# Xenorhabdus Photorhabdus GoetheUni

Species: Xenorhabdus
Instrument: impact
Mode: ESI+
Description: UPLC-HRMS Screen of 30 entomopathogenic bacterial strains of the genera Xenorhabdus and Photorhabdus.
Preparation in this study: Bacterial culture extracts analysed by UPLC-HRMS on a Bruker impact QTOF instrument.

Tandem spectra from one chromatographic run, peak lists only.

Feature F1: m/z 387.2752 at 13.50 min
95.084=68;
109.100=34;
118.960=12;
121.013=27;
137.130=25;
148.974=20;
149.021=13;
150.988=28;
152.984=22;
154.990=13;
158.996=18;
166.985=47;
173.011=16;
175.005=27;
176.980=20;
185.010=15;
185.155=12;
187.029=14;
208.996=81;
210.992=37;
231.018=12;
241.020=100;
243.018=25;
254.147=13;
324.820=12;
341.303=36;
342.202=36;
387.271=15

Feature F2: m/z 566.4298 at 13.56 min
117.087=6;
133.084=10;
157.120=11;
158.964=15;
226.952=100;
227.956=12;
254.147=5;
265.166=6;
273.205=5;
289.124=4;
294.938=14;
306.898=6;
310.315=9;
316.776=4;
341.304=9;
362.928=22;
371.231=8;
387.277=18;
387.777=8;
388.270=9;
430.918=18;
474.267=4;
483.221=7;
497.324=5;
504.292=4;
522.213=5;
564.404=5;
564.617=6

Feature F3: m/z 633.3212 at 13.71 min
109.097=2;
111.041=2;
115.075=2;
119.084=63;
120.088=22;
121.090=2;
130.056=2;
133.062=3;
135.005=2;
158.965=3;
182.108=2;
194.114=4;
220.130=3;
226.134=2;
226.953=8;
227.951=3;
239.111=3;
294.154=2;
311.292=2;
334.231=3;
495.403=3;
580.320=9;
581.310=2;
601.295=2;
612.345=6;
631.431=3;
631.475=2;
633.321=100

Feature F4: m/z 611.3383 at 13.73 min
119.083=32;
129.987=17;
133.085=23;
134.087=7;
135.002=7;
135.078=19;
147.103=7;
158.962=11;
173.098=7;
177.113=10;
183.173=21;
226.952=9;
249.157=7;
254.114=9;
257.172=8;
283.263=8;
329.236=18;
381.296=7;
415.248=7;
437.291=10;
440.194=9;
463.304=10;
471.164=9;
544.210=8;
607.566=9;
608.423=8;
609.341=100;
609.475=7

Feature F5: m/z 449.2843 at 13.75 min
106.948=6;
107.964=5;
130.971=3;
133.083=6;
144.076=3;
158.964=6;
159.106=3;
174.937=4;
184.883=3;
187.036=5;
191.128=4;
226.865=3;
226.952=4;
242.928=4;
243.942=5;
245.078=3;
255.931=3;
262.179=3;
313.146=4;
342.339=3;
379.318=3;
380.317=3;
381.296=100;
381.899=3;
382.299=23;
383.395=3;
411.269=3;
445.355=3

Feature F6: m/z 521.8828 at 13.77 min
99.078=13;
101.093=20;
115.110=100;
117.090=81;
118.092=10;
133.085=16;
141.113=11;
173.153=97;
174.158=12;
175.133=21;
184.889=26;
185.135=12;
189.093=7;
214.158=11;
226.951=11;
231.196=33;
252.877=27;
283.174=9;
289.239=17;
320.865=10;
327.199=8;
349.252=7;
361.164=8;
363.288=9;
369.260=8;
379.318=8;
381.296=11;
382.303=15

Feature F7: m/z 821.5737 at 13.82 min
98.069=6;
111.043=2;
112.085=36;
113.087=2;
119.084=57;
120.087=4;
129.053=3;
133.062=4;
135.079=2;
141.112=100;
142.115=6;
146.096=3;
226.951=2;
413.322=2;
545.384=4;
547.398=3;
588.427=2;
679.456=5;
681.470=15;
682.475=6;
722.498=14;
723.501=6;
751.523=2

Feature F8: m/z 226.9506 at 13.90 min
96.078=11;
96.934=46;
97.936=15;
101.057=14;
106.064=18;
109.967=14;
113.940=24;
114.946=31;
115.956=15;
116.968=24;
117.056=56;
117.978=21;
118.063=54;
125.971=14;
126.949=12;
127.973=23;
128.927=12;
128.963=14;
130.065=50;
131.072=25;
134.097=12;
137.963=100;
138.961=16;
142.953=19;
144.081=64;
145.085=26;
158.967=15;
182.962=18

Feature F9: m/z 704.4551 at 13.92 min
111.043=1;
119.084=38;
120.087=19;
121.091=2;
129.053=1;
135.080=2;
158.964=2;
226.951=6;
362.927=1;
419.185=1;
430.916=1;
549.404=1;
561.488=1;
563.501=3;
683.478=3;
704.458=100

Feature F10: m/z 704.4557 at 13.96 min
119.084=37;
120.087=18;
121.090=3;
129.053=2;
158.963=1;
226.952=5;
362.926=1;
419.183=2;
561.487=1;
563.501=1;
569.379=1;
682.473=1;
683.478=4;
684.480=1;
704.457=100

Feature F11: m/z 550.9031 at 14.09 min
97.099=4;
99.079=10;
101.094=13;
115.110=100;
116.111=4;
117.090=56;
133.085=5;
135.107=4;
158.964=6;
173.153=85;
174.158=8;
175.133=9;
185.132=32;
214.153=11;
226.953=8;
231.196=25;
232.197=7;
233.173=10;
234.177=4;
243.177=5;
265.960=4;
291.220=5;
369.261=6;
371.240=5;
387.269=7;
445.313=4;
505.331=5;
506.333=4

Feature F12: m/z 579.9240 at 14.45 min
115.110=9;
117.088=6;
133.083=9;
147.101=4;
158.965=6;
164.920=3;
173.153=14;
174.936=3;
205.107=6;
214.153=5;
226.951=12;
231.195=5;
233.174=4;
242.923=7;
265.963=3;
301.215=3;
306.896=3;
371.230=4;
571.414=6;
576.320=8;
576.386=100;
576.886=93;
577.326=7;
577.385=32;
577.888=6;
578.324=3;
578.387=4;
579.925=7

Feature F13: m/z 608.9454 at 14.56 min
99.078=4;
101.096=8;
112.086=16;
115.073=5;
115.110=100;
116.113=13;
117.089=47;
129.986=10;
141.112=98;
142.116=10;
158.964=9;
173.153=80;
174.156=10;
175.133=16;
185.134=20;
214.154=16;
226.952=18;
231.195=27;
233.175=12;
265.962=9;
283.264=7;
289.242=5;
311.220=5;
371.240=7;
467.370=5;
473.358=7;
487.327=5;
495.264=5

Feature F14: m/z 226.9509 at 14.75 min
95.046=15;
95.071=9;
106.062=17;
108.984=11;
114.946=22;
117.057=100;
118.061=29;
119.073=11;
120.079=26;
122.094=11;
126.967=12;
128.960=19;
130.063=61;
131.070=22;
132.078=22;
133.086=12;
137.961=17;
143.073=31;
144.080=100;
145.086=42;
146.097=27;
155.085=10;
155.973=12;
156.081=11;
157.077=11;
184.892=11;
200.074=10;
208.208=11

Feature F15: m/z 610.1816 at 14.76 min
129.986=5;
147.064=15;
149.044=12;
150.044=3;
221.084=33;
222.083=6;
223.083=3;
225.042=4;
226.952=8;
239.094=18;
240.094=4;
265.963=3;
266.999=17;
267.997=6;
281.050=24;
282.053=8;
285.009=14;
299.062=13;
300.061=5;
355.069=100;
356.071=30;
357.068=16;
358.069=4;
373.079=3;
400.983=10;
415.038=7;
418.993=3;
610.184=6

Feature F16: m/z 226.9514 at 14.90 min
97.936=7;
104.060=9;
106.064=18;
113.112=10;
115.084=9;
115.095=9;
116.969=10;
117.055=57;
118.063=90;
118.094=9;
118.967=7;
119.072=9;
126.967=23;
128.049=8;
130.064=50;
131.073=22;
132.080=23;
137.962=9;
142.953=9;
143.070=11;
144.079=100;
145.088=28;
158.099=9;
158.960=16;
164.966=8;
182.116=8;
198.115=7;
208.209=11
